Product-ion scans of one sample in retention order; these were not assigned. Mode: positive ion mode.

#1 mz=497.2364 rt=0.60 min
437.2368 ... 4
438.2393 ... 1
495.2418 ... 35
497.2366 ... 100

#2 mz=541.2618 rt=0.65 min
124.9984 ... 1
125.0802 ... 1
149.0141 ... 1
150.9984 ... 1
151.0486 ... 1
161.0862 ... 1
165.0571 ... 1
181.0491 ... 1
184.0360 ... 1
212.0790 ... 1
274.0923 ... 1
277.0899 ... 1
311.1657 ... 1
377.1249 ... 1
388.8408 ... 1
391.0401 ... 1
434.1143 ... 1
447.4202 ... 1
458.2359 ... 1
481.2598 ... 5
482.2654 ... 2
483.2462 ... 1
497.2332 ... 2
523.2772 ... 1
538.1851 ... 1
538.3295 ... 1
539.2656 ... 46
541.2611 ... 100

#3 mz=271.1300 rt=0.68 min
124.1166 ... 4
125.1008 ... 4
130.0825 ... 4
139.0515 ... 6
148.0560 ... 3
155.0757 ... 3
161.0654 ... 9
163.0277 ... 7
181.0405 ... 4
185.0303 ... 3
196.0937 ... 3
201.0504 ... 5
207.0504 ... 7
207.0888 ... 4
210.1580 ... 3
211.0877 ... 6
213.0498 ... 4
225.0695 ... 8
233.0731 ... 7
234.1554 ... 3
235.1656 ... 3
240.9930 ... 3
248.1370 ... 4
249.1186 ... 4
251.0796 ... 10
255.0303 ... 4
269.1987 ... 4
271.1298 ... 100

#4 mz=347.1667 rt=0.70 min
84.0818 ... 9
91.0526 ... 6
138.0312 ... 4
138.0501 ... 6
145.0689 ... 5
147.0804 ... 5
150.9852 ... 4
157.0177 ... 6
164.9950 ... 13
170.0609 ... 5
186.0465 ... 5
187.1484 ... 8
189.0707 ... 5
196.0219 ... 6
219.0792 ... 6
221.1340 ... 5
227.0073 ... 6
251.0866 ... 5
256.8871 ... 4
273.1754 ... 6
278.0855 ... 5
286.0268 ... 5
288.1251 ... 4
301.0966 ... 4
310.0966 ... 5
319.1331 ... 15
345.1424 ... 14
347.1646 ... 100

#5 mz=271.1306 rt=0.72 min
88.9923 ... 3
97.0631 ... 4
119.0040 ... 2
139.0485 ... 2
148.0574 ... 2
154.0257 ... 2
158.9754 ... 3
160.9231 ... 2
161.0567 ... 3
163.0287 ... 8
169.0251 ... 2
181.0361 ... 6
183.0793 ... 4
184.0468 ... 3
189.0402 ... 4
192.8950 ... 2
195.9902 ... 3
197.9992 ... 2
198.9799 ... 3
207.0521 ... 16
211.0010 ... 2
221.1499 ... 3
225.0655 ... 7
233.0678 ... 6
242.2021 ... 2
251.0820 ... 7
265.0374 ... 2
271.1303 ... 100

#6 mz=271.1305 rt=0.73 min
86.0973 ... 2
109.0531 ... 3
126.0362 ... 3
137.0588 ... 2
139.0523 ... 7
145.0164 ... 6
148.0559 ... 2
155.0224 ... 3
158.9602 ... 2
161.0663 ... 8
163.0315 ... 2
164.9151 ... 2
175.0279 ... 2
181.0342 ... 4
183.0793 ... 2
184.0818 ... 2
195.0132 ... 3
205.1297 ... 2
207.0526 ... 11
215.0290 ... 3
224.0931 ... 2
225.0607 ... 6
227.1077 ... 3
233.0649 ... 3
249.1097 ... 4
251.0812 ... 5
266.9026 ... 2
271.1301 ... 100

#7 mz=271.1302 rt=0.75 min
82.0744 ... 3
101.9945 ... 4
123.0417 ... 3
126.0391 ... 3
141.9715 ... 4
145.0216 ... 4
145.0795 ... 4
146.0586 ... 4
160.1108 ... 4
161.0234 ... 5
161.0615 ... 5
163.0296 ... 9
181.0392 ... 14
189.0448 ... 11
205.0395 ... 4
207.0510 ... 14
207.2478 ... 4
220.9696 ... 5
225.0656 ... 5
233.0703 ... 9
235.0033 ... 4
243.1361 ... 5
247.0640 ... 5
249.1118 ... 6
251.0779 ... 20
257.0744 ... 3
263.1892 ... 4
271.1307 ... 100

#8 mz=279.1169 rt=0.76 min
90.0627 ... 20
90.9476 ... 33
113.0325 ... 19
120.0821 ... 100
147.0383 ... 23
150.9120 ... 19
151.9779 ... 23
154.9422 ... 20
158.9754 ... 35
169.9347 ... 23
181.0595 ... 22
182.0627 ... 23
183.0790 ... 23
186.9412 ... 24
189.1111 ... 22
195.1475 ... 21
204.0771 ... 23
205.0157 ... 46
209.0278 ... 19
213.9210 ... 28
218.1044 ... 37
222.0174 ... 24
225.1303 ... 29
226.0825 ... 29
235.0894 ... 33
238.8663 ... 21
254.9474 ... 22
260.0997 ... 23

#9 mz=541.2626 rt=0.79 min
481.2624 ... 11
482.2722 ... 5
507.4944 ... 1
539.2672 ... 100
541.2626 ... 84

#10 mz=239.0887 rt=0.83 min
115.9602 ... 9
123.0805 ... 8
139.0340 ... 5
143.0726 ... 6
144.0808 ... 11
145.0604 ... 8
154.9489 ... 7
157.9625 ... 3
169.9388 ... 11
211.1509 ... 5
216.0352 ... 10
216.8941 ... 7
221.0625 ... 7
223.1063 ... 6
226.0578 ... 9
226.1199 ... 7
228.0756 ... 8
239.0882 ... 100

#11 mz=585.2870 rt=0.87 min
83.0619 ... 1
105.0704 ... 2
130.0629 ... 1
143.9855 ... 1
211.1084 ... 2
229.1584 ... 1
242.1222 ... 1
243.1455 ... 1
254.9524 ... 1
290.8745 ... 1
301.1146 ... 1
311.2010 ... 1
333.2311 ... 1
363.1649 ... 2
376.1988 ... 1
409.9737 ... 1
416.9927 ... 1
421.3207 ... 1
430.1003 ... 1
451.2165 ... 2
453.7931 ... 1
455.1483 ... 1
495.2544 ... 1
525.2877 ... 10
526.2908 ... 2
567.3619 ... 1
583.2926 ... 68
585.2866 ... 100

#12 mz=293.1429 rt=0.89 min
91.0213 ... 5
100.9932 ... 5
102.0736 ... 6
119.0026 ... 4
136.0745 ... 5
141.0241 ... 4
143.1232 ... 4
145.0182 ... 5
161.0640 ... 14
163.0296 ... 15
181.0389 ... 9
187.1102 ... 5
193.0045 ... 9
196.0855 ... 8
205.0408 ... 4
206.0963 ... 5
207.0545 ... 8
209.0501 ... 6
221.1353 ... 4
225.0624 ... 6
229.0531 ... 7
229.8817 ... 5
236.1289 ... 5
237.9552 ... 6
251.0793 ... 15
268.1504 ... 7
271.1510 ... 9
293.1422 ... 100

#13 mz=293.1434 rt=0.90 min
101.0728 ... 3
110.0635 ... 3
119.0042 ... 3
128.1106 ... 4
129.1046 ... 3
133.0844 ... 3
138.1322 ... 4
139.0852 ... 4
161.0668 ... 10
163.0267 ... 5
174.0725 ... 4
175.0751 ... 3
177.1118 ... 4
179.0702 ... 3
185.9261 ... 3
186.1558 ... 3
203.0655 ... 3
205.0855 ... 4
207.0541 ... 11
219.1158 ... 3
249.0166 ... 4
249.0355 ... 4
251.0797 ... 12
253.0969 ... 3
265.0950 ... 3
277.0954 ... 13
289.0034 ... 3
293.1442 ... 100

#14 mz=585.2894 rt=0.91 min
173.0638 ... 1
193.1366 ... 1
270.0454 ... 1
305.1149 ... 1
355.2186 ... 1
393.2105 ... 1
407.1880 ... 2
417.0174 ... 1
419.2078 ... 1
419.2405 ... 1
477.2520 ... 1
481.2567 ... 2
524.0437 ... 1
525.2909 ... 11
526.2965 ... 1
582.2626 ... 1
583.2944 ... 87
585.2903 ... 100

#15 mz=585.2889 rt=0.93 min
112.0360 ... 1
158.0930 ... 1
203.0647 ... 1
281.9513 ... 1
334.1690 ... 1
350.1810 ... 1
393.1395 ... 1
409.2417 ... 1
431.0221 ... 2
457.3251 ... 1
464.2202 ... 1
493.2780 ... 1
495.2381 ... 1
502.1073 ... 1
525.2880 ... 9
526.2947 ... 2
550.1600 ... 1
551.4023 ... 1
583.2005 ... 1
583.2931 ... 90
585.2888 ... 100

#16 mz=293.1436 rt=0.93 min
85.0636 ... 9
126.0439 ... 6
127.0374 ... 6
139.0510 ... 14
145.0157 ... 13
147.0486 ... 6
148.0345 ... 6
148.0575 ... 16
161.0623 ... 6
163.0258 ... 12
164.0370 ... 7
178.0945 ... 9
181.0354 ... 12
183.0762 ... 8
185.0358 ... 8
188.0734 ... 6
189.0446 ... 12
204.0155 ... 8
206.0364 ... 7
207.0568 ... 16
227.1040 ... 6
233.0706 ... 11
249.1167 ... 7
251.0767 ... 38
252.0877 ... 11
258.0411 ... 6
275.1845 ... 6
293.1421 ... 100

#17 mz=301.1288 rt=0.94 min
86.0986 ... 37
89.0595 ... 32
123.1158 ... 32
126.0276 ... 25
130.0656 ... 46
138.0336 ... 32
147.0370 ... 100
148.0358 ... 17
152.9825 ... 22
160.0429 ... 22
160.9908 ... 44
163.0310 ... 20
171.1144 ... 39
178.9982 ... 40
182.0611 ... 48
183.0605 ... 18
191.1061 ... 19
204.0736 ... 20
205.0148 ... 45
207.0655 ... 21
222.0226 ... 32
223.0245 ... 22
237.9216 ... 25
240.0450 ... 19
249.0394 ... 61
262.1306 ... 20
283.1090 ... 20
286.1227 ... 17

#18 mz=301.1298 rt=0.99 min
85.0660 ... 21
102.0879 ... 27
113.0328 ... 17
116.0714 ... 21
117.0854 ... 17
133.0900 ... 22
139.0344 ... 18
143.1204 ... 19
147.0352 ... 61
151.1511 ... 17
158.0598 ... 23
159.0526 ... 21
159.0903 ... 47
161.0437 ... 39
163.0284 ... 23
168.0841 ... 19
175.0028 ... 17
178.9937 ... 33
187.9746 ... 18
192.0086 ... 25
192.9861 ... 18
205.0113 ... 34
222.0173 ... 48
235.0908 ... 37
285.1230 ... 45
299.1577 ... 20
299.1841 ... 21
301.1339 ... 100

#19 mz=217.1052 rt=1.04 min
83.0489 ... 13
84.9585 ... 10
118.9434 ... 10
126.9722 ... 12
128.9991 ... 10
138.9984 ... 13
164.9103 ... 9
175.1184 ... 8
217.1026 ... 100

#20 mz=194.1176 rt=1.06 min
86.0974 ... 24
135.0432 ... 65
137.0841 ... 16
158.0791 ... 12
164.9803 ... 9
170.9749 ... 12
177.1039 ... 15
180.9987 ... 5
194.1154 ... 100

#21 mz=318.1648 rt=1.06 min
85.0667 ... 10
89.0595 ... 40
90.0670 ... 10
98.0955 ... 13
102.0674 ... 16
111.0714 ... 13
120.0792 ... 12
124.0822 ... 24
133.0863 ... 28
149.0705 ... 14
149.9899 ... 15
157.1305 ... 17
173.9962 ... 10
177.1106 ... 14
179.1184 ... 12
196.1067 ... 10
221.1318 ... 12
247.0275 ... 11
247.1463 ... 10
257.1145 ... 10
260.0562 ... 10
264.0965 ... 10
267.0874 ... 11
270.1518 ... 11
283.1729 ... 10
309.7022 ... 11
316.6591 ... 23
318.1666 ... 100

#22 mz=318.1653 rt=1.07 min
83.0746 ... 7
86.0976 ... 6
89.0611 ... 11
91.0545 ... 6
102.0647 ... 6
106.0365 ... 7
115.0586 ... 6
118.0649 ... 6
125.0603 ... 8
143.1170 ... 7
144.0775 ... 13
145.0644 ... 12
147.9815 ... 5
168.0912 ... 7
175.0934 ... 6
194.1220 ... 7
198.0741 ... 9
205.1032 ... 6
213.1084 ... 6
214.0744 ... 9
228.8843 ... 6
242.0812 ... 5
255.2379 ... 6
294.0354 ... 7
295.8901 ... 10
315.6636 ... 6
316.1634 ... 15
318.1683 ... 100

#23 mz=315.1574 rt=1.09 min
80.0484 ... 6
89.0616 ... 8
103.0366 ... 6
133.0876 ... 6
136.0692 ... 8
144.0760 ... 8
145.0184 ... 10
157.1348 ... 16
161.0097 ... 10
163.0319 ... 6
174.0763 ... 7
189.0456 ... 7
196.0374 ... 8
206.0281 ... 7
207.0556 ... 14
209.1072 ... 6
225.0749 ... 9
227.1059 ... 7
243.1022 ... 7
249.1101 ... 8
251.0808 ... 7
255.9354 ... 6
263.9024 ... 8
269.1503 ... 9
283.1868 ... 7
285.1660 ... 7
295.1265 ... 7
315.1547 ... 100

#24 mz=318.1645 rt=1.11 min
81.0318 ... 6
86.0963 ... 12
89.0651 ... 7
90.0620 ... 4
104.0299 ... 7
113.0710 ... 5
120.0430 ... 6
127.0176 ... 5
133.0860 ... 7
143.0022 ... 5
143.1171 ... 7
146.0578 ... 6
155.0959 ... 6
164.0763 ... 7
174.0886 ... 4
174.9737 ... 6
186.1081 ... 5
193.9987 ... 5
224.9897 ... 6
225.1051 ... 5
228.1039 ... 5
247.1422 ... 7
268.9166 ... 5
286.9220 ... 8
294.1488 ... 5
301.1020 ... 5
316.1572 ... 10
318.1638 ... 100

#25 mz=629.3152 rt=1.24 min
105.0691 ... 2
198.0912 ... 2
214.1186 ... 2
251.0970 ... 1
258.0428 ... 1
275.1064 ... 3
345.1351 ... 2
351.1615 ... 1
354.0207 ... 1
354.1816 ... 2
354.8477 ... 2
383.1541 ... 1
402.8870 ... 1
423.0972 ... 1
460.1953 ... 1
472.2473 ... 1
491.7984 ... 2
492.0194 ... 2
503.5780 ... 1
511.8533 ... 1
525.3354 ... 2
534.1220 ... 1
569.3170 ... 8
570.3195 ... 4
587.2643 ... 2
627.1832 ... 2
627.3199 ... 100
629.3149 ... 95

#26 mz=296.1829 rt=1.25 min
80.0531 ... 16
89.0604 ... 100
90.0609 ... 5
102.0677 ... 15
111.0731 ... 10
113.0196 ... 4
115.9998 ... 4
117.0899 ... 4
119.0822 ... 5
124.0817 ... 21
131.0720 ... 5
132.0989 ... 4
133.0854 ... 45
135.0901 ... 4
142.0895 ... 7
146.0939 ... 14
155.1000 ... 4
164.1047 ... 6
175.0951 ... 8
177.1103 ... 13
204.0620 ... 4
239.1435 ... 4
251.0055 ... 8
254.9090 ... 5
258.1359 ... 4
270.0520 ... 4
281.7012 ... 4
294.1740 ... 6

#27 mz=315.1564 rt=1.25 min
102.9637 ... 3
120.0868 ... 3
125.0369 ... 5
129.1034 ... 3
133.0857 ... 3
139.0510 ... 3
144.0750 ... 6
145.0145 ... 4
163.0273 ... 12
174.0687 ... 3
175.9618 ... 3
183.0773 ... 3
189.0424 ... 6
199.0565 ... 4
207.0020 ... 3
207.0549 ... 6
207.1116 ... 4
225.0650 ... 4
227.8854 ... 3
240.1136 ... 4
249.8810 ... 3
251.0797 ... 10
261.1349 ... 4
277.0974 ... 7
278.1074 ... 3
290.8534 ... 3
295.1070 ... 4
315.1575 ... 100

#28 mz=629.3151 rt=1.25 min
89.0582 ... 2
228.9149 ... 1
272.1104 ... 2
301.1397 ... 2
317.9015 ... 2
335.8320 ... 2
365.0752 ... 2
374.9936 ... 2
386.1742 ... 2
407.1871 ... 2
420.1213 ... 2
440.0855 ... 2
451.2111 ... 5
453.2106 ... 1
454.7079 ... 2
464.4832 ... 2
482.3130 ... 2
505.2964 ... 3
567.8367 ... 2
569.3115 ... 12
570.2971 ... 3
578.8704 ... 2
626.0552 ... 2
626.9608 ... 1
627.2323 ... 4
627.3180 ... 89
627.4922 ... 2
629.3141 ... 100

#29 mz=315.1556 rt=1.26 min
89.0598 ... 4
128.0515 ... 2
144.0794 ... 4
145.0163 ... 8
148.0587 ... 3
155.0619 ... 2
161.0655 ... 3
163.0288 ... 2
165.0885 ... 2
166.0893 ... 2
180.0844 ... 2
180.2109 ... 3
181.0400 ... 6
189.1085 ... 2
196.0884 ... 2
207.0556 ... 4
210.1137 ... 3
233.0679 ... 5
235.0660 ... 2
240.1087 ... 2
249.1198 ... 5
249.1460 ... 2
251.0772 ... 2
276.1405 ... 2
277.0956 ... 2
291.9111 ... 2
313.1142 ... 3
315.1583 ... 100

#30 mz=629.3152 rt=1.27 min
124.0788 ... 2
171.1164 ... 1
176.0669 ... 1
192.0388 ... 2
228.0470 ... 1
231.0473 ... 2
231.0814 ... 1
239.9262 ... 2
275.1112 ... 1
288.9672 ... 1
316.9263 ... 2
353.2037 ... 1
375.2019 ... 1
411.0645 ... 2
437.2382 ... 1
460.0319 ... 1
517.8853 ... 1
534.9733 ... 1
560.4874 ... 1
569.3134 ... 12
584.1769 ... 2
604.0737 ... 1
625.8456 ... 2
626.3348 ... 1
627.1803 ... 1
627.2312 ... 1
627.3188 ... 100
629.3122 ... 92

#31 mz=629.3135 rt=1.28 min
191.0210 ... 2
196.8821 ... 2
212.0140 ... 2
220.0832 ... 1
275.8793 ... 2
305.1159 ... 1
305.1646 ... 2
319.1306 ... 2
322.9052 ... 2
331.1232 ... 2
425.4696 ... 2
448.1970 ... 1
451.6814 ... 1
470.0088 ... 1
494.5655 ... 1
502.4479 ... 2
504.2155 ... 1
527.1222 ... 1
538.9595 ... 3
548.9821 ... 1
552.6606 ... 2
569.3182 ... 9
570.3127 ... 3
571.3078 ... 2
589.3026 ... 1
626.2907 ... 1
627.3193 ... 78
629.3139 ... 100

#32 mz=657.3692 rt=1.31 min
89.0567 ... 1
133.0844 ... 3
162.1048 ... 1
163.0221 ... 1
213.7497 ... 1
225.1289 ... 1
284.1922 ... 2
337.2016 ... 1
359.1795 ... 2
361.9507 ... 1
380.9264 ... 2
399.9684 ... 2
443.1309 ... 1
469.4077 ... 2
473.5193 ... 1
478.4941 ... 1
479.2686 ... 1
482.2631 ... 1
488.9201 ... 2
493.1704 ... 2
494.7827 ... 1
497.3972 ... 2
596.3047 ... 1
647.7985 ... 2
654.4171 ... 1
655.2682 ... 2
655.3508 ... 3
657.3680 ... 100

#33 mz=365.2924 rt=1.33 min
89.0595 ... 4
144.0776 ... 4
148.0570 ... 4
154.0026 ... 4
156.1360 ... 65
157.1446 ... 7
159.1174 ... 5
163.0286 ... 6
165.0775 ... 4
165.1023 ... 4
181.0920 ... 4
183.1486 ... 100
184.1547 ... 6
207.0496 ... 5
229.1340 ... 5
236.0681 ... 4
265.8552 ... 4
273.1313 ... 4
301.1485 ... 4
302.0774 ... 7
302.1461 ... 5
303.1790 ... 4
319.1541 ... 5
355.1801 ... 5
357.2298 ... 4
359.2486 ... 6
362.6969 ... 4
363.1957 ... 11

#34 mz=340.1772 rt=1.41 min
80.0525 ... 4
89.0605 ... 8
90.0556 ... 5
90.0714 ... 4
102.9779 ... 5
124.0841 ... 5
126.0140 ... 3
128.1104 ... 4
129.0556 ... 3
133.0824 ... 5
144.0791 ... 3
145.0591 ... 4
151.9760 ... 5
153.0734 ... 3
154.0965 ... 3
169.0045 ... 4
169.1368 ... 4
205.0045 ... 4
217.0708 ... 4
245.0471 ... 3
251.8475 ... 5
265.1530 ... 5
267.1401 ... 4
283.1276 ... 4
321.0507 ... 4
329.6857 ... 5
338.1708 ... 13
340.1779 ... 100

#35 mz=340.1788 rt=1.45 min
80.0552 ... 5
89.0596 ... 2
97.0269 ... 3
155.0997 ... 4
162.0050 ... 4
166.0531 ... 3
170.0827 ... 4
181.1545 ... 3
206.0720 ... 2
206.9791 ... 2
207.0592 ... 2
211.1102 ... 3
221.1383 ... 3
229.9847 ... 3
240.1512 ... 3
247.0002 ... 4
252.0443 ... 3
255.8634 ... 3
279.0734 ... 3
283.1694 ... 4
296.9166 ... 3
300.0792 ... 3
304.6789 ... 3
319.0132 ... 3
321.3507 ... 3
337.6702 ... 3
338.1729 ... 6
340.1771 ... 100

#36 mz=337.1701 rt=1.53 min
89.0606 ... 30
121.9940 ... 10
133.0868 ... 19
144.0760 ... 11
145.0195 ... 19
147.0217 ... 11
148.0570 ... 10
151.0695 ... 10
163.0255 ... 23
165.0082 ... 16
170.0224 ... 11
174.0658 ... 10
177.1104 ... 29
180.1141 ... 11
196.0685 ... 14
196.0922 ... 17
207.0055 ... 10
207.0337 ... 11
217.0927 ... 13
225.0620 ... 11
251.0790 ... 60
262.1436 ... 11
290.0310 ... 13
296.8759 ... 10
307.3711 ... 14
320.1220 ... 15
335.0676 ... 11
337.1713 ... 100

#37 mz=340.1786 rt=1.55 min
84.0796 ... 2
86.0947 ... 3
89.0620 ... 5
99.9604 ... 2
114.0889 ... 2
118.0547 ... 2
133.0850 ... 3
142.9798 ... 2
146.0056 ... 2
177.1111 ... 4
186.0947 ... 3
190.9937 ... 2
193.0357 ... 2
197.1234 ... 3
198.1062 ... 2
201.0172 ... 4
201.1214 ... 2
215.0467 ... 3
242.9411 ... 2
245.0997 ... 2
251.1277 ... 2
265.2318 ... 2
314.1028 ... 3
316.1606 ... 2
317.8829 ... 3
338.1693 ... 4
338.2122 ... 3
340.1779 ... 100

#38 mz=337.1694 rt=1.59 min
89.0592 ... 18
103.0402 ... 6
144.0757 ... 8
145.0163 ... 6
156.1339 ... 6
161.0663 ... 10
166.0889 ... 9
170.0508 ... 5
177.1112 ... 17
181.0406 ... 5
184.9741 ... 4
188.1039 ... 5
189.0367 ... 7
189.1247 ... 5
199.0076 ... 6
207.0619 ... 4
218.0974 ... 7
243.1482 ... 6
243.7796 ... 5
262.0138 ... 5
275.0919 ... 6
285.0773 ... 5
297.1517 ... 5
315.1548 ... 7
331.2130 ... 5
332.8198 ... 5
335.1461 ... 5
337.1708 ... 100

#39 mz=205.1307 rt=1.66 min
145.0627 ... 8
163.9356 ... 7
178.1185 ... 25
181.9583 ... 16
188.9285 ... 5
205.1291 ... 100

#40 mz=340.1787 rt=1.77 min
87.0446 ... 2
89.0579 ... 7
121.0836 ... 2
124.0706 ... 2
132.0811 ... 3
133.0576 ... 3
136.0779 ... 2
149.0539 ... 5
159.1495 ... 2
164.0738 ... 3
166.0829 ... 2
171.1397 ... 4
175.0918 ... 2
182.0812 ... 3
188.9733 ... 3
193.0644 ... 2
196.0101 ... 3
214.1142 ... 2
251.0724 ... 2
262.0704 ... 2
265.1600 ... 3
268.9421 ... 2
321.1773 ... 4
325.1100 ... 2
333.8652 ... 2
338.1740 ... 2
338.3050 ... 2
340.1772 ... 100

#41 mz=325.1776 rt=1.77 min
87.0460 ... 16
89.0571 ... 16
98.0950 ... 16
101.0641 ... 14
104.9303 ... 16
124.0843 ... 21
133.0828 ... 21
136.0758 ... 78
137.0760 ... 20
147.1068 ... 14
161.0812 ... 21
163.0953 ... 14
164.0703 ... 100
165.0744 ... 18
176.9789 ... 15
178.1688 ... 19
182.0797 ... 76
183.0824 ... 13
186.9341 ... 20
237.0757 ... 18
237.8767 ... 15
253.0953 ... 15
260.9517 ... 16
283.8730 ... 15
286.2785 ... 18
287.1409 ... 16
318.2149 ... 16
323.1071 ... 12

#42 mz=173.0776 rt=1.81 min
84.9562 ... 18
90.9018 ... 15
99.0046 ... 13
102.9683 ... 5
105.0366 ... 10
118.9107 ... 13
125.8891 ... 18
131.9528 ... 10
132.9359 ... 11
135.9422 ... 14
136.0208 ... 5
139.9441 ... 11
142.9834 ... 12
145.0692 ... 6
146.9952 ... 11
148.9752 ... 14
149.9411 ... 33
150.0145 ... 32
151.0150 ... 8
153.9655 ... 15
156.1049 ... 10
160.8279 ... 5
167.9487 ... 5
167.9697 ... 7
168.0197 ... 11
170.0612 ... 5
173.0757 ... 100

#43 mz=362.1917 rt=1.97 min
87.0426 ... 5
89.0595 ... 10
93.9731 ... 4
102.0910 ... 5
124.0756 ... 5
127.0553 ... 5
132.1008 ... 5
144.0773 ... 4
162.1289 ... 4
191.0337 ... 6
193.9336 ... 4
208.0983 ... 4
210.1168 ... 6
223.0095 ... 5
257.0435 ... 4
287.9290 ... 5
295.1580 ... 5
304.1065 ... 4
310.9146 ... 7
314.0168 ... 7
330.3717 ... 5
337.2100 ... 6
339.2251 ... 4
340.2107 ... 5
348.9258 ... 5
351.6535 ... 5
360.6843 ... 5
362.1917 ... 100

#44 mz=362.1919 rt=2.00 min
87.0428 ... 6
89.0606 ... 8
102.0677 ... 6
121.0992 ... 3
126.0929 ... 3
148.0551 ... 3
151.0516 ... 3
166.0915 ... 7
167.0511 ... 6
177.1120 ... 4
180.0949 ... 3
197.0772 ... 4
200.0296 ... 4
210.9759 ... 3
211.0405 ... 2
222.8680 ... 3
227.1519 ... 3
227.1958 ... 3
254.8489 ... 3
265.1599 ... 3
335.1866 ... 3
337.0407 ... 5
339.2208 ... 5
343.3584 ... 3
360.1622 ... 3
360.2402 ... 3
360.6891 ... 3
362.1896 ... 100

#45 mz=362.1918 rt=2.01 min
89.0588 ... 4
98.0982 ... 2
111.0674 ... 3
111.0862 ... 3
112.9301 ... 2
133.0908 ... 6
135.0867 ... 3
141.0206 ... 3
144.0808 ... 3
147.0144 ... 5
172.1413 ... 3
188.0995 ... 3
195.1187 ... 5
207.0504 ... 3
210.1163 ... 2
218.9905 ... 3
222.0171 ... 2
227.1161 ... 3
230.9380 ... 2
249.1269 ... 3
251.0721 ... 2
257.1204 ... 3
291.1757 ... 2
317.8669 ... 3
331.8626 ... 4
359.6828 ... 6
360.1859 ... 2
362.1932 ... 100

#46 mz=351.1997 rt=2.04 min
86.0970 ... 13
89.0605 ... 100
97.0429 ... 9
99.0424 ... 8
102.0635 ... 17
121.0752 ... 10
123.1179 ... 10
124.0788 ... 9
131.0558 ... 11
133.0873 ... 46
134.0856 ... 7
136.0731 ... 10
138.0922 ... 8
144.0820 ... 23
165.0750 ... 8
166.0932 ... 26
177.1116 ... 25
179.1223 ... 10
185.1168 ... 9
202.1029 ... 12
227.2049 ... 9
251.1203 ... 12
277.1891 ... 10
312.3688 ... 10
320.9160 ... 8
324.8863 ... 13
349.1359 ... 15
349.1783 ... 16

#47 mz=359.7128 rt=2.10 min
86.0948 ... 15
89.0594 ... 100
133.0850 ... 23
144.0772 ... 17
163.0273 ... 37
165.0020 ... 10
166.0885 ... 33
170.9450 ... 11
175.0919 ... 11
177.1158 ... 23
181.0375 ... 15
188.1047 ... 38
189.0432 ... 24
191.0965 ... 14
196.0866 ... 10
207.0508 ... 47
210.1281 ... 16
225.0690 ... 23
233.0695 ... 28
237.0672 ... 12
251.0827 ... 57
252.0841 ... 11
277.0958 ... 38
285.1952 ... 11
295.0987 ... 11
323.6608 ... 11
337.2248 ... 13
347.1815 ... 10

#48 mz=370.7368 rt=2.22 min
80.0563 ... 21
87.0432 ... 43
89.0592 ... 93
90.0631 ... 7
102.0683 ... 9
103.0371 ... 8
107.0707 ... 5
109.0444 ... 5
109.0590 ... 6
124.0791 ... 16
133.0851 ... 100
134.0851 ... 11
144.0776 ... 10
146.0934 ... 17
147.0655 ... 6
155.0987 ... 19
166.0875 ... 6
169.1019 ... 6
175.0949 ... 6
177.1121 ... 41
178.1186 ... 6
184.0965 ... 6
188.1019 ... 9
198.0474 ... 5
199.1238 ... 6
221.1337 ... 21
259.0611 ... 6
369.1928 ... 11

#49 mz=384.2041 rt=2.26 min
80.0538 ... 3
87.0429 ... 1
89.0593 ... 13
101.0582 ... 1
102.0665 ... 4
109.0661 ... 1
124.0803 ... 3
131.0721 ... 1
133.0865 ... 8
134.0891 ... 2
144.0780 ... 2
146.0946 ... 1
155.1013 ... 1
166.0899 ... 3
171.1464 ... 1
177.1118 ... 5
178.1106 ... 1
188.1020 ... 1
210.1251 ... 1
232.1317 ... 1
239.1478 ... 1
277.0936 ... 1
283.1750 ... 1
325.1805 ... 1
381.6956 ... 6
382.2029 ... 2
382.6956 ... 1
384.2046 ... 100

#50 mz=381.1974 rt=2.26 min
87.0433 ... 13
88.8897 ... 8
89.0588 ... 77
102.0675 ... 7
103.0788 ... 8
122.0723 ... 12
133.0842 ... 48
144.0782 ... 28
161.0697 ... 8
174.0717 ... 7
177.1093 ... 8
184.0308 ... 8
199.1189 ... 8
205.0874 ... 8
207.0509 ... 7
210.1146 ... 9
217.1049 ... 12
221.1381 ... 25
227.9838 ... 9
233.0676 ... 17
251.0795 ... 32
259.0739 ... 9
268.1127 ... 7
277.0997 ... 12
332.0281 ... 8
347.8216 ... 9
376.0116 ... 7
381.1979 ... 100

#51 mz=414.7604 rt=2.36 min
80.0543 ... 6
87.0421 ... 8
89.0593 ... 100
103.0380 ... 8
103.0719 ... 4
107.0712 ... 4
109.0596 ... 4
111.0744 ... 6
121.0839 ... 5
124.0806 ... 19
130.0902 ... 4
131.0695 ... 12
133.0848 ... 76
144.0780 ... 12
146.0940 ... 16
155.0978 ... 14
161.1215 ... 4
166.0880 ... 9
177.1117 ... 36
186.1151 ... 8
191.0865 ... 6
199.1274 ... 9
221.1385 ... 17
295.1025 ... 7
342.1515 ... 5
391.0953 ... 7
413.2087 ... 15
413.2531 ... 4

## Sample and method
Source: Homo sapiens
Instrument: maXis
Sample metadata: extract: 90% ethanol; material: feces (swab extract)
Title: AMG 500 09202016
